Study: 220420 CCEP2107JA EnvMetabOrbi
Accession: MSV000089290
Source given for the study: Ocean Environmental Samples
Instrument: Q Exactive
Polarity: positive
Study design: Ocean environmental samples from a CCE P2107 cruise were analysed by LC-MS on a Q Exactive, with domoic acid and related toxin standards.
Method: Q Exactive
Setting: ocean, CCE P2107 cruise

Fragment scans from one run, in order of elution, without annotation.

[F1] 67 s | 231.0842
#,Ion m/z,norm. int.
1,83.0494,3
2,98.0604,4
3,100.1124,5
4,109.0645,3
5,109.1015,4
6,111.0443,5
7,113.0598,3
8,126.0550,3
9,140.0707,4
10,157.0978,3
11,171.1145,3
12,186.1280,3
13,213.0707,3
14,231.0841,100

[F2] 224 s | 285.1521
#,Ion m/z,norm. int.
1,91.0543,8
2,119.0858,15
3,133.1017,7
4,135.0805,7
5,161.0964,9
6,180.1019,13
7,207.0655,8
8,207.1003,8
9,221.1168,11
10,225.1314,12
11,249.1124,16
12,267.1221,11
13,268.1172,17
14,285.1539,100

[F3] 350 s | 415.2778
#,Ion m/z,norm. int.
1,89.0599,100
2,133.0862,64
3,302.1468,43
4,320.1202,45
5,320.1571,39
6,334.1358,40
7,334.1732,51
8,348.1532,44
9,352.1451,46
10,362.1687,71
11,366.1226,39
12,380.1409,70
13,380.1790,90
14,398.1976,41

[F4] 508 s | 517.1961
#,Ion m/z,norm. int.
1,81.0701,72
2,91.0543,74
3,93.0700,75
4,95.0493,96
5,95.0856,74
6,105.0700,71
7,107.0855,76
8,109.0648,99
9,119.0858,81
10,135.0807,90
11,145.1013,76
12,147.0803,68
13,149.0964,100
14,163.0756,70

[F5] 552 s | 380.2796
#,Ion m/z,norm. int.
1,91.0542,59
2,93.0700,52
3,105.0700,57
4,119.0854,64
5,131.0856,57
6,133.1016,52
7,145.1015,62
8,285.1487,64
9,317.1755,57
10,331.1541,86
11,345.1692,87
12,345.2067,100
13,363.1797,97
14,363.2179,49

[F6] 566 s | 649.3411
#,Ion m/z,norm. int.
1,81.0702,7
2,93.0700,9
3,105.0698,8
4,107.0857,10
5,109.0649,8
6,131.0855,10
7,133.1014,7
8,135.0805,6
9,145.1015,8
10,149.0965,13
11,163.1120,6
12,184.0733,8
13,487.2876,13
14,649.3425,100
